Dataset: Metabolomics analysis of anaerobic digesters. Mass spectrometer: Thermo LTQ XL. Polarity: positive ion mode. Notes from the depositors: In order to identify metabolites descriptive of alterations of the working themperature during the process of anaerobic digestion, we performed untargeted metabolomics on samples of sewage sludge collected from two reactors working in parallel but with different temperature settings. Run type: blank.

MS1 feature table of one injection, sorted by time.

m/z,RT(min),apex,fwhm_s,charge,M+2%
64.015,10.10,2.1e5,14,-,-
165.109,10.10,5.3e4,10,1,-
97.076,10.10,8.2e3,15,-,-
503.376,10.10,7.8e3,6,-,-
507.328,10.10,7.3e3,67,-,-
195.122,10.10,7.2e3,109,-,-
95.060,10.10,5.2e3,8,-,-
251.185,10.10,4.5e3,12,-,-
82.970,10.12,5.4e3,41,-,-
378.321,10.13,1.1e4,9,-,-
268.103,10.13,8.8e3,35,-,-
104.107,10.13,7.0e3,5,-,-
424.363,10.13,4.7e3,23,-,-
372.347,10.13,4.6e3,10,-,-
104.992,10.15,1.3e4,34,-,-
326.066,10.15,7.2e3,10,-,-
452.395,10.15,6.2e3,19,-,-
96.921,10.16,1.4e4,21,-,-
325.073,10.16,1.3e4,3,-,-
64.015,10.18,2.1e5,7,-,-
165.109,10.18,5.2e4,13,-,-
60.044,10.19,3.2e5,7,-,-
118.086,10.21,1.0e5,49,-,-
111.091,10.22,7.5e3,10,-,-
95.024,10.22,6.7e3,4,-,-
325.069,10.22,6.7e3,13,-,-
67.029,10.22,6.4e3,51,-,-
177.142,10.24,6.9e3,5,-,-
60.056,10.24,6.8e3,22,-,-
192.141,10.26,1.8e4,33,-,-
82.052,10.26,7.3e3,25,-,-
222.163,10.26,5.3e3,29,-,-
95.060,10.27,7.4e3,6,-,-
111.066,10.27,5.3e3,15,-,-
60.044,10.29,3.3e5,12,-,-
64.015,10.30,2.1e5,11,-,-
287.117,10.30,5.1e4,35,-,-
140.001,10.30,3.9e4,79,-,-
268.097,10.30,1.4e4,7,-,-
274.237,10.30,6.6e3,46,-,-
354.285,10.30,6.4e3,7,-,-
155.154,10.32,9.6e3,13,-,-
394.352,10.32,7.1e3,32,-,-
611.354,10.32,7.0e3,31,-,-
81.988,10.33,1.3e4,5,-,-
328.321,10.33,5.2e3,8,-,-
81.044,10.35,1.3e4,28,-,-
400.000,10.35,8.0e3,27,-,-
81.987,10.39,1.9e4,19,-,-
146.094,10.39,8.6e3,13,-,-
177.142,10.39,6.7e3,16,-,-
496.420,10.39,5.1e3,26,-,-
114.892,10.41,9.9e3,20,-,-
95.060,10.41,8.6e3,19,-,-
286.106,10.41,7.5e3,30,-,-
468.388,10.41,6.4e3,16,-,-
100.112,10.41,5.5e3,5,-,-
61.047,10.41,4.8e3,6,-,-
194.629,10.41,4.7e3,36,-,-
269.101,10.41,4.5e3,15,-,-
117.113,10.42,2.2e5,17,-,-
164.107,10.42,1.8e4,6,-,-
286.120,10.42,9.5e3,18,-,-
105.042,10.42,7.8e3,11,-,-
172.152,10.42,6.8e3,18,-,-
109.076,10.44,1.1e4,28,-,-
382.028,10.44,9.6e3,35,-,-
87.091,10.44,6.0e3,20,-,-
547.403,10.44,5.6e3,16,-,-
164.114,10.45,1.5e4,8,-,-
129.102,10.45,8.6e3,18,-,-
138.938,10.45,5.1e3,17,-,-
79.989,10.47,3.4e5,4,-,-
64.015,10.47,1.8e5,11,-,-
60.044,10.50,2.9e5,16,-,-
79.989,10.52,3.0e5,9,-,-
407.205,10.52,5.8e3,20,-,-
67.029,10.53,7.5e3,9,-,-
95.024,10.53,5.1e3,13,-,-
95.060,10.55,4.6e3,6,-,-
526.430,10.56,8.5e3,11,-,-
286.107,10.58,8.3e3,11,-,-
479.872,10.58,5.9e3,31,-,-
155.087,10.59,5.6e4,24,-,-
117.115,10.59,6.7e3,16,-,-
207.159,10.59,6.5e3,24,-,-
81.988,10.61,1.8e4,12,-,-
54.239,10.61,6.3e3,55,-,-
96.922,10.62,1.1e4,13,-,-
512.414,10.62,4.6e3,14,-,-
77.071,10.64,5.2e3,8,-,-
146.093,10.64,5.0e3,16,-,-
83.060,10.65,8.4e3,45,-,-
153.090,10.67,2.4e5,16,-,-
101.071,10.67,1.6e5,12,1,-
60.057,10.67,1.6e4,11,-,-
286.121,10.67,6.5e3,6,-,-
139.914,10.67,5.1e3,4,-,-
114.091,10.68,1.5e4,78,-,-
177.142,10.68,5.2e3,7,-,-
